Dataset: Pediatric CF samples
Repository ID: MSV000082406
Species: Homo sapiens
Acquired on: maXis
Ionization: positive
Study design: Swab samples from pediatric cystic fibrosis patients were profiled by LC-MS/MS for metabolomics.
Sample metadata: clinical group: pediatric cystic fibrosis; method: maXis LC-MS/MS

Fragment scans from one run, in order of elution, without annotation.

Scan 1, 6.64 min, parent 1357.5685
      m/z        RA
-------------------
 1357.567       100
  337.105        12
 1353.611         9
 1354.607         8
  915.453         4
  233.077         3
  351.112         3
  323.024         3
  354.085         3
  489.950         3
  131.082         3
  269.201         3
  735.381         2
  496.299         2
  368.212         2
 1072.312         2
 1044.895         2
  975.451         2
  977.489         2
  200.111         2
  339.116         2
  946.344         2
 1277.585         2
  892.061         2
  367.188         2
  855.417         2
  958.430         2
  796.418         2
  338.116         2
  877.464         2
  996.387         2
 1298.610         2
  870.318         2
  261.118         2
  369.223         2
 1082.324         2

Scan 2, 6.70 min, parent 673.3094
      m/z        RA
-------------------
  345.178       100
  351.117        23
  346.180        19
  163.073         6
  289.115         6
  149.057         5

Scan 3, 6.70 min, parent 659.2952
      m/z        RA
-------------------
  345.178       100
  149.057        19
  346.181        19
  163.072        14
  337.101        13
  289.117         6
  119.044         6
  351.123         6
  133.083         6
  335.127         5
  347.185         5
  331.182         4
  365.134         4

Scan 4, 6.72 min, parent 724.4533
      m/z        RA
-------------------
  133.082       100
  291.231        56
  177.108        50
  221.136        37
  409.129        36
  165.089        27
   89.057        27
  175.092        26
  247.204        23
  131.065        22
  292.231        21
  219.122        20
  410.128        17
  337.100        16
  353.215        16
  397.242        15
  495.246        15
  117.089        15
  415.235        12
  193.115        11
  265.167        11
  379.283        11
  246.154        10
  232.126        10
  722.284        10
  407.144        10
  327.199        10
  721.502        10
  451.227        10
  351.118        10
  287.204        10
  207.135        10
  289.186        10
  535.327        10
  159.096         9
  512.723         9

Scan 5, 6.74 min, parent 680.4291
      m/z        RA
-------------------
  365.134       100
  337.102        46
  133.082        35
  177.109        30
  366.135        24
  291.229        23
  351.117        17
  221.135        12
  338.106        12
   89.055        10
  247.204        10
  175.093         7
  283.174         7
  407.201         6
  165.088         6
  292.230         6
  335.257         6
  121.060         5
  451.232         5
  166.084         5
  188.100         5
  333.209         5
  352.120         5
  311.200         4
  209.112         4
  254.142         4
  495.254         4

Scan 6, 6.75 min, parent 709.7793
      m/z        RA
-------------------
  133.082       100
  365.132        81
  177.107        67
  291.228        38
  221.136        31
  175.093        28
  366.135        28
  247.201        26
  121.060        24
  265.159        23
  337.101        22
  131.069        21
  451.232        19
  292.228        17
  165.085        17
  245.076        17
  210.114        14
  238.162        14
  188.101        13
  407.202        12
  127.143        12
  495.261        12
  397.126        12
  335.251        11
  161.112        11
  166.086        11
  117.088        10
  251.125        10
  393.126        10
  397.234        10
  201.109        10
  273.220        10
  283.169        10
  219.123         9
  385.222         9
   87.041         9

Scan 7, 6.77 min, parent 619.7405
      m/z        RA
-------------------
  133.082       100
  177.108        71
  291.229        61
  221.135        33
  247.202        31
  165.087        26
  451.228        25
  337.103        24
  407.204        23
  188.099        19
  121.060        18
  495.255        18
  273.218        17
  131.066        16
   89.055        14
  283.173        14
   87.040        12
  175.093        12
  335.256        10
  211.130        10
  144.076        10
  232.129         9
  210.115         9
  353.212         9
  311.203         8
  333.212         8
  265.162         8
  155.096         8
  239.146         8
  539.280         8
  147.078         8
  279.160         8
  166.086         8
  117.085         7
  124.077         7
  243.146         7

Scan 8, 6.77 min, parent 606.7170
      m/z        RA
-------------------
  133.082       100
  177.109        52
  291.229        51
  247.203        40
  221.135        27
  451.230        22
  121.061        21
   89.056        20
  165.089        17
  495.254        17
  407.205        16
  283.173        16
  210.114        14
  188.099        14
  131.067        14
  175.094        14
  144.073        13
  232.130        12
  166.087        11
  337.104        11
  365.136        10
  134.086        10
  311.198         9
  539.282         9
  209.115         9
  335.257         9
  147.075         9
   87.041         8
  292.230         8
  248.205         8
  124.077         7
  117.085         7
  265.164         7
  363.178         7
  155.095         7
  239.149         6

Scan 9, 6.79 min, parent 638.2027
      m/z        RA
-------------------
  133.111       100
  177.147        80
  291.292        48
  247.258        32
  351.196        28
  451.327        27
  166.124        22
  283.232        20
  188.142        20
   89.075        19
  221.185        16
  165.124        14
  309.256        14
  407.291        13
  292.299        13
  199.165        12
  175.130        12
  495.365        12
  210.160        11
  209.159        11
  335.332        11
  144.103        10
  219.167        10
  311.267        10
  255.216         9
  327.271         9
  265.219         9
  232.181         9
  337.176         8
  121.086         7
  539.395         6
  146.121         6
  134.114         6
  289.249         6
  635.565         6
  352.197         6

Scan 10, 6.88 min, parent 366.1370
      m/z        RA
-------------------
  366.137       100
  105.030        32
  197.008        15
  200.999        14
  163.072        12
  219.009        12
  225.162         8
  164.075         6
  209.022         6
  222.015         5
  324.055         5
  203.029         5
  213.070         5

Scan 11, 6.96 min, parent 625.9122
      m/z        RA
-------------------
  133.082       100
  291.229        64
  177.109        62
  247.204        40
  221.135        26
   89.055        24
  175.094        22
  147.076        17
  165.088        16
  209.113        12
  283.170        11
  292.233        11
  121.059        11
  131.067        10
  451.228        10
  335.257        10
  407.204         9
  273.217         9
  265.159         8
  495.256         8
  219.119         8
  327.200         7
   87.039         7
  248.206         6
  199.121         6
  255.157         6
  166.090         6
  317.246         6
  309.187         6
  211.126         6
  134.085         5
  178.114         5
  239.148         5
  353.214         5
  155.093         5
  245.186         5

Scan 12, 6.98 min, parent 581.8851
      m/z        RA
-------------------
  133.082       100
  177.109        67
  291.229        63
  247.202        59
  165.086        29
  221.136        27
  121.059        26
  175.092        21
   89.055        20
  147.077        17
  451.229        16
  209.116        14
  131.065        12
  292.234        12
  335.257        11
  407.202        10
  219.117         9
  265.162         9
  211.130         9
  149.094         9
  327.195         8
  283.172         8
  163.107         8
  178.114         7
  261.218         7
  239.143         7
  353.212         7
   87.039         7
  317.245         7
  155.094         7
  191.100         7
  193.116         7
  134.084         6
  163.072         6
  255.158         6
  495.257         6

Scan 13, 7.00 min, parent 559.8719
      m/z        RA
-------------------
  133.082       100
  247.202        86
  291.229        75
  177.110        72
  121.061        53
  165.086        44
   89.054        42
  221.136        28
  175.093        18
  147.075        17
  283.173        17
  451.227        17
  248.205        16
  209.115        13
  117.089        12
  265.163        12
  134.086        12
  495.252        12
  292.234        11
  178.112        10
  191.103         9
  102.063         8
  273.221         8
  407.196         8
  131.067         8
  235.132         7
  289.247         7
  335.257         7
  149.092         7
  363.178         7
  526.818         7
  227.128         7
  135.081         6
  219.122         6
  526.304         6
  309.189         6

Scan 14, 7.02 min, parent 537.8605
      m/z        RA
-------------------
  133.083       100
  291.229        76
  177.109        71
  247.203        56
  165.088        50
  121.061        41
  163.074        21
  364.122        20
  363.128        20
   89.056        17
  362.129        17
  147.074        16
  221.132        15
  209.116        14
  292.237        11
  283.173        11
  407.207         9
  365.132         9
  335.258         9
  178.112         8
  503.142         8
  131.064         7
  495.264         7
  265.157         7
  134.089         7
  191.103         7
  248.209         7
  239.154         7
  305.244         6
  105.029         6
  207.132         6
  521.154         6
  175.095         6
  303.110         6
  363.170         6
  309.177         6

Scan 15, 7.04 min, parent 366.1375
      m/z        RA
-------------------
  366.138       100
  105.030        73
  163.072        30
  243.095        17
  219.013         8
  216.023         7
  165.076         6
  165.983         5
  167.057         5
  106.033         5
  197.015         5
  244.100         5
  293.064         5
  364.152         4
  220.016         4
  252.190         4
  255.049         4
  164.074         4
  219.050         4
  200.999         4
  215.028         4
  179.009         3
  243.062         3
  135.043         3

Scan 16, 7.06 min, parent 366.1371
      m/z        RA
-------------------
  366.137       100
  105.029        74
  243.095        21
  106.033        16
  107.032         8
  163.071         6
   89.077         5
  191.013         4
  164.982         4
  215.026         4
  245.905         4
  195.115         4
  218.011         4
  197.006         4
  166.082         4
  361.107         4
  248.997         3
  259.210         3
  219.016         3
  237.178         3
  143.079         3
  322.165         3
  266.095         3
  334.289         3
  174.117         3

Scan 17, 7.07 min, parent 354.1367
      m/z        RA
-------------------
  105.029       100
  163.071        45
  199.042        17
  303.067        11
  106.032        10
  164.077         7
  239.075         7
  343.098         6
  181.031         5
  325.088         5

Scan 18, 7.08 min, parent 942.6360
      m/z        RA
-------------------
  942.634       100
  133.082        32
  291.228        29
  177.109        27
  925.610        17
  221.136        10
  247.204         9
  335.255         9
  926.612         8
   89.054         7
  175.093         7
  131.066         7
  309.182         5
  255.157         5
  265.163         4
  292.238         4
  365.137         4
  211.132         4
  121.061         3
  485.290         3
  248.208         3
  317.244         3
  219.122         3
  599.021         3
  397.237         3
  209.116         3
  336.263         3
  299.184         2
  178.113         2
  353.217         2
  327.190         2
  749.513         2
  343.207         2
  237.135         2
  239.144         2
  193.120         2

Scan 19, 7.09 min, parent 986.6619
      m/z        RA
-------------------
  986.667       100
  133.081        49
  177.108        37
  163.071        22
  291.229        20
  365.139        17
  969.640        15
  335.255        13
  970.635        11
  292.231        10
  191.102         8
  164.075         7
  175.094         7
  309.194         7
  353.212         7
   89.054         7
  647.419         6
  247.200         6
  273.217         6
  265.160         5
  691.309         5
  366.136         5
  221.134         5
  461.364         5
  131.066         5
  445.372         5
  165.088         5
  317.243         5
  176.098         5
  299.178         5
  113.058         5
  397.245         4
  179.097         4
  211.129         4
  134.087         4
  462.364         4

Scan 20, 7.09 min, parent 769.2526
      m/z        RA
-------------------
  427.106       100
  445.115        32
  428.109        23
  446.122         8
  365.135         8
  399.112         7
  184.070         6
  133.084         4
  163.073         4

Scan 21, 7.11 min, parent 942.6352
      m/z        RA
-------------------
  942.634       100
  133.081        37
  291.230        31
  177.107        15
  925.605        14
  247.201        11
  219.121        11
  131.065        10
  335.254         9
  221.132         8
   87.038         7
  365.135         7
  292.232         6
  163.070         6
   89.055         6
  317.243         6
  265.159         5
  273.215         5
  926.602         5
  235.131         4
  209.112         4
  175.094         4
  927.594         4
  134.086         4
  236.132         4
  165.083         4
  555.243         4
  353.206         4
  467.356         4
  177.135         4
  645.774         4
  691.802         4
  289.262         3
  411.223         3
  599.006         3
  799.459         3

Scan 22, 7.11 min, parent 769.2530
      m/z        RA
-------------------
  427.104       100
  445.115        51
  428.109        17
  365.132        11
  399.109        10
  163.072         8
  446.113         7
  133.083         6
  184.070         6
  291.231         5
  429.104         5
  177.110         4

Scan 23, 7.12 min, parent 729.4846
      m/z        RA
-------------------
  133.082       100
  727.458        95
  177.108        78
  383.105        52
  305.242        43
  365.133        34
  720.972        32
  384.107        32
  221.133        28
  362.131        25
  191.102        24
  163.073        24
  729.483        22
  337.751        21
  337.267        18
  388.303        18
  467.373        16
  382.108        16
  131.066        16
   89.055        15
  726.330        15
  184.070        15
  397.245        15
  384.239        15
  390.195        15
  309.200        15
  280.842        14
  306.246        13
  651.371        13
  433.044        13
  199.125        13
  199.229        13
  261.218        13
  134.087        12
  362.743        12
  317.700        11

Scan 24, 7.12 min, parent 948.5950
      m/z        RA
-------------------
  948.596       100
  944.647        13
  365.133        10
  651.332         7
  427.353         5
  607.418         5
  444.325         5
  945.621         5
  342.305         5
  237.141         4
  459.208         4
  676.305         4
  366.129         4
  945.584         4
  444.197         4
  324.177         4
  502.804         4
  774.001         4
  141.160         4
  946.602         4
  645.307         4
  626.296         3
  309.198         3
  397.166         3
  564.239         3
  608.413         3
  945.506         3
  525.235         3
  317.191         3
  405.676         3
  528.526         3
  945.872         3
  317.263         3
  605.399         3
  383.267         3
  327.184         3

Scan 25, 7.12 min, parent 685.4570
      m/z        RA
-------------------
  133.080       100
  177.108        63
  305.244        56
  163.071        55
  683.425        48
  362.126        40
  105.030        33
  344.319        32
  685.448        29
  512.276        24
  309.185        23
  265.166        21
  671.491        20
  451.228        20
  341.263        20
  178.110        19
  283.174        19
  221.134        18
  287.233        18
  511.261        17
  175.094        16
  149.093        16
  367.150        16
  366.143        14
  342.271        13
  235.125        13
  682.909        13
   89.053        12
  171.101        11
  354.137        11
  230.151        11
  131.065        11
  213.049        10
  682.404        10
  517.308        10
  676.966        10

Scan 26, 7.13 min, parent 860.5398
      m/z        RA
-------------------
  860.541       100
  163.073         5
  365.134         4
  856.574         3
  857.573         3
  858.980         2
  135.091         2
  291.188         2
  184.069         2
  679.436         2
   89.058         2
  469.699         2
  454.071         2
  133.079         2
  211.154         2
  362.129         2
  255.261         2
  371.124         2
  519.322         2
  114.060         1
  687.263         1
  181.085         1
  201.149         1
  436.087         1
  263.094         1
  853.935         1
  687.901         1
  293.238         1
  523.331         1
  256.108         1
  137.092         1
  518.353         1
  690.935         1
  141.158         1
  155.091         1
  840.571         1

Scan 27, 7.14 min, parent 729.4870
      m/z        RA
-------------------
  727.462       100
  133.081        34
  177.110        31
  383.105        24
  384.110        24
  729.481        14
  388.298        14
  365.131        12
  305.242        12
  219.120        11
  265.160        11
  389.266         9
  467.369         9
  175.098         8
  362.230         8
  723.457         7
  227.122         7
  419.172         7
  184.066         7
  327.198         6
  381.111         6
  705.335         6
  386.174         6
  283.169         6
  521.308         6
  726.493         6
  288.238         6
  191.143         6
  387.223         6
  299.671         5
  253.136         5
  316.208         5
  289.253         5
  375.204         5
  726.310         5
  318.201         5

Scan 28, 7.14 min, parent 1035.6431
      m/z        RA
-------------------
 1035.645       100
  709.320        26
  691.321        23
  737.287        17
  710.323        14
 1031.683        14
  693.391        14
 1032.695        13
  738.285        10
 1015.671         9
 1032.635         9
 1030.682         8
  695.338         8
  694.319         8
  692.303         7
  711.328         7
  515.751         7
  164.082         7
   46.071         7
  505.594         7
  693.331         7
  233.132         7
  265.161         7
  365.116         6
  657.402         6
  711.089         6
  476.278         6
   87.040         6
  741.662         6
  173.135         6
  416.264         6
  722.311         6
  229.113         6
  860.335         6
  989.607         6
  355.123         6

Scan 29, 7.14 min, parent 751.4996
      m/z        RA
-------------------
  411.128       100
  133.081        36
  412.130        26
  749.505        26
  177.110        20
  413.124        18
  163.073        13
  305.242        13
  221.133        12
  131.066        11
  749.430        10
  365.132         7
  165.086         7
  309.190         7
  747.562         7
   89.055         7
  431.712         6
  743.475         6
  749.945         6
  327.199         6
  291.234         6
  265.162         5
  247.210         5
  362.127         5
  411.207         5
  183.097         5
  219.118         5
  254.138         5
  175.097         5
  414.110         4
  408.726         4
  623.354         4
  611.537         4

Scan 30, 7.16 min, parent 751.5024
      m/z        RA
-------------------
  411.128       100
  177.109        48
  291.228        22
  412.126        21
  133.082        20
  749.502        20
  413.123        16
   89.056        13
  175.093        12
  365.132        12
  247.206        11
  163.075        10
  221.131        10
  305.246        10
  349.269         9
  366.146         9
  748.575         9
  362.123         9
  178.109         9
  749.451         8
  263.151         8
  165.089         8
  749.946         8
  743.484         7
  273.218         7
  317.243         7
  289.248         7
  747.570         7
  211.130         7
  409.156         6
  212.128         6
   73.058         6
  255.156         6
  131.068         6
  210.117         6
  743.012         6

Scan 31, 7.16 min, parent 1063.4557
      m/z        RA
-------------------
  721.308       100
  739.314        61
  722.310        37
  723.313        28
  740.321        26
 1060.704        24
 1059.699        22
  365.134         9
  741.324         9
 1061.712         6
  721.621         5
  725.334         5

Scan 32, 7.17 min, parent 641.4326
      m/z        RA
-------------------
  639.407       100
  177.107        64
  133.083        44
  163.074        44
  365.134        37
  305.243        27
  209.113        26
  261.220        24
  300.289        24
   89.054        19
  221.135        18
  425.337        17
  121.062        16
  149.089        16
  163.113        14
  283.161        14
  495.253        14
  639.305        13
  105.029        13
  117.084        13
  210.119        12
  134.087        12
  395.225        12
  165.085        12
  303.224        12
  633.414        11
  131.072        11
  125.090        11
  441.270        11
  397.235        10
  227.172        10
  377.743        10
  398.246        10
  599.643         9
  296.208         9
  466.236         9

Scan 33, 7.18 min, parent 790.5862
      m/z        RA
-------------------
  133.081       100
  177.109        94
  790.589        88
  788.459        57
  787.457        53
  365.137        47
  445.228        45
  184.071        44
  221.135        40
   89.054        30
  291.230        24
  773.549        23
  265.162        18
  446.230        15
  786.969        13
  178.110        13
  309.191        13
  371.230        13
  405.193        12
  775.570        12
  185.073        12
  451.216        12
  271.259        11
   87.038        11
  227.126        11
  591.386        11
  774.569        11
  315.282        10
  497.089        10
  788.553        10
  167.102         9
  339.288         9
  113.134         9
  333.203         8
  605.548         8
  354.302         8

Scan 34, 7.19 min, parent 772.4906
      m/z        RA
-------------------
  772.489       100
  365.135        38
  427.105        29
  445.116        16
  428.104        12
  184.070         9
  366.140         6
   89.055         6
  133.082         6
  432.226         5
  163.072         5
  417.124         4
  134.085         4
  497.082         4
  442.283         3
  768.528         3
  221.137         3
  127.070         3
  769.357         3
  305.240         3
  426.730         3
  769.480         3
  429.112         3
  479.079         2
  519.830         2
  375.296         2
  365.082         2
  385.171         2
  751.499         2
  201.019         2
  225.121         2
  230.144         2
  197.074         2
  323.070         2
  770.552         2
  355.251         2

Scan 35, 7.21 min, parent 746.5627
      m/z        RA
-------------------
  746.564       100
  133.082        88
  184.070        64
  177.110        57
  743.438        53
  744.436        44
  403.280        43
  729.539        43
  221.136        32
  365.135        30
   89.054        25
  605.554        21
  163.075        18
  547.332        17
  271.265        17
  744.551        16
  730.534        16
  131.065        16
  291.232        15
  265.160        14
  261.221        13
  353.212        12
  227.136        12
  727.527        11
  111.115        11
  127.147        11
  383.254        10
  503.303        10
  117.092        10
  354.217        10
  405.285        10
  189.109        10
  175.094         9
  315.290         9
  247.204         9
  271.128         9

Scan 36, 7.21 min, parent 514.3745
      m/z        RA
-------------------
  133.082       100
  362.127        74
  503.138        56
  177.110        53
  163.072        40
  301.103        32
  105.028        27
   89.056        25
  221.136        23
  363.128        20
  333.178        16
   85.096        16
  399.118        16
  175.092        15
  375.189        13
  283.175        12
  406.249        12
  134.086        12
  164.077        12
  155.097        11
  178.113        11
  366.135        10
  179.123         9
  327.192         9
  457.307         9
  497.824         9
   87.038         8
  504.139         8
  102.064         8
  317.197         8
  161.111         8
   97.099         8
  127.143         8
  365.125         7

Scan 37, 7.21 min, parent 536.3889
      m/z        RA
-------------------
  133.081       100
  362.125        73
  503.141        62
  177.108        47
  163.073        40
  221.137        39
  521.156        32
  363.126        30
  104.102        27
  283.172        26
  365.130        26
  534.391        25
  301.107        24
  105.030        22
  106.046        19
   89.053        17
  184.072        17
  131.065        17
  178.112        16
  400.109        15
  222.136        14
  522.155        14
  372.310        13
   85.102        12
  399.110        12
   87.040        12
  165.088        11
  371.223        11
  393.296        11
  261.071         9
  353.211         9
  155.092         9
  309.195         9
  504.142         9

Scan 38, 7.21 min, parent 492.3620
      m/z        RA
-------------------
  133.082       100
   89.055        42
  177.108        41
  199.122        28
  489.316        22
  175.090        22
  336.327        20
  221.135        19
  155.098        19
  178.110        18
  309.185        18
  239.143        18
  283.170        17
  245.222        16
  301.717        16
  147.077        14
  131.065        14
  289.164        13
  200.124        12
  186.117        12
  337.204        11
  319.703        11
  146.073        11
  419.321        11
  281.163        10
   77.036        10
  196.103        10
  328.214         9
  314.129         9
   85.096         9
  251.078         9
  355.149         9
  397.759         9

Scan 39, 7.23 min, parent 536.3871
      m/z        RA
-------------------
  133.081       100
  362.124        73
  163.071        56
  177.107        49
   89.055        49
  221.135        40
  534.395        39
  503.136        29
  283.171        21
  522.148        19
  393.299        18
  301.104        15
  353.212        15
  459.278        15
  399.111        14
  134.082        13
  265.164        13
  363.123        12
  193.119        12
  104.099        12
  109.062        12
  164.074        11
  199.129        11
  124.079        11
  241.211        10
  507.283        10
  105.032        10
  461.782        10
  193.085        10
  247.206         9
  437.227         9
  365.132         9
  453.231         9
  452.254         9
  113.093         9
  534.323         9

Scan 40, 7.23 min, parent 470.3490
      m/z        RA
-------------------
  133.082       100
  177.111        56
  265.170        14
  287.096        12
  333.183        11
  399.316        11
  283.094        10
  175.098        10
  195.122        10
  327.194        10
  134.084        10
  221.134         9
  117.091         9
  284.094         8
  149.105         7
  188.096         7
  167.085         7
  283.173         7
  419.229         7
  129.066         7
  214.087         7
  291.157         7
  412.134         7
  411.126         7
  137.093         7
  430.243         7
  180.120         7
  131.068         6
  400.276         6
  111.112         6
  121.064         6
  163.070         6
  340.697         6
  352.160         6
